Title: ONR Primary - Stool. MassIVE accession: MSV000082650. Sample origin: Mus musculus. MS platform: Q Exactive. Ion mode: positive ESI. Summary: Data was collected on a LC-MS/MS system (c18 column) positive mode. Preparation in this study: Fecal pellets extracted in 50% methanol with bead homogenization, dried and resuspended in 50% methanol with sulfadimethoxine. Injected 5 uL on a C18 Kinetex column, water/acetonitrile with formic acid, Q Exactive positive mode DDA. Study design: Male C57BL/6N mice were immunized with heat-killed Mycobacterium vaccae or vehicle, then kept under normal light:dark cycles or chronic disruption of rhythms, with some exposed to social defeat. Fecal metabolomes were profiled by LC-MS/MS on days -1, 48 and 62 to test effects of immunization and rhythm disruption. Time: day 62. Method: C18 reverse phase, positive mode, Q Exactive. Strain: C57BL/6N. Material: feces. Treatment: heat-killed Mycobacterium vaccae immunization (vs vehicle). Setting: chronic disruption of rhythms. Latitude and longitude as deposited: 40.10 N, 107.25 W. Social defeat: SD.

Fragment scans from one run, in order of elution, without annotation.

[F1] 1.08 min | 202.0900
80.0815	6
84.0810	6
134.8283	6
200.0722	13
202.0864	100

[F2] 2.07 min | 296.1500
74.9890	4
79.0495	4
84.0807	6
136.0758	4
182.0817	10
222.9688	8
250.1917	5
296.1497	100

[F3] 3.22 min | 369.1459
55.9868	2
70.0655	3
84.0810	5
88.9575	3
93.9736	2
153.0734	3
167.0703	3
239.0828	6
295.0706	3
322.1730	3
332.2219	6
369.1456	100

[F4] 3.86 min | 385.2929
220.1336	10
237.1609	3
385.2933	100

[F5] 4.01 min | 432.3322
118.0863	100
432.3344	12

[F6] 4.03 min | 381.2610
72.0812	4
81.0700	3
81.0855	3
84.0809	3
107.0858	4
147.0436	6
381.2628	100

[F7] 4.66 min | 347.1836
81.0702	7
95.0860	8
107.0854	9
135.1169	12
149.1328	10
150.1362	9
179.1430	12
183.1171	5
224.9487	6
311.1630	6
347.1835	100

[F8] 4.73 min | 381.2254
95.0854	67
107.0858	72
136.9227	48
159.1180	69
165.2169	61
173.1327	73
255.1753	60
363.2519	100

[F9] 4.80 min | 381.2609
81.0701	3
95.0859	4
105.0690	2
109.1013	2
142.0978	3
219.1770	3
222.2183	2
314.7521	2
363.2523	5
381.2641	100

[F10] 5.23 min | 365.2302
67.0547	4
72.0812	7
86.9232	3
88.1131	3
95.0857	4
208.8891	3
356.0352	3
365.2294	100

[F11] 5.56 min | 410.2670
95.0856	15
105.0702	8
107.0854	11
109.1016	10
114.0911	7
119.0852	11
121.1011	14
133.1012	9
159.1165	8
173.1330	13
189.1634	11
198.2021	9
349.9891	7
410.2664	100

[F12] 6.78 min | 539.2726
198.9744	100
297.8579	7
447.2262	31
539.2740	14

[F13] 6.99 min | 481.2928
153.0273	8
240.1579	8
345.2385	25
481.2915	100

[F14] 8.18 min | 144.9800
62.9295	18
103.9556	12
121.9662	100

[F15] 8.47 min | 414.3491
134.0345	6
150.0678	15
151.0754	100
191.1071	30
414.3478	61

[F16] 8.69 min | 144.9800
62.9295	19
103.9556	14
121.9663	100

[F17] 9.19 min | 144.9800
62.9295	19
103.9556	14
121.9663	100

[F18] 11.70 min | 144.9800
62.9296	21
103.9558	15
121.9663	100

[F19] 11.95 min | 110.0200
72.9375	29
77.9990	9
87.0042	100
88.0042	5
90.9478	11
96.0094	9

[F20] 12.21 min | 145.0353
62.9295	7
84.9599	12
97.0078	10
103.9558	5
121.9663	32
122.0194	100
140.0298	5

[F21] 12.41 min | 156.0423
72.9374	60
74.0969	27
90.9479	11
113.9639	58
114.9663	12
131.9746	24
132.9582	10
132.9769	8
142.9674	7
156.0423	100
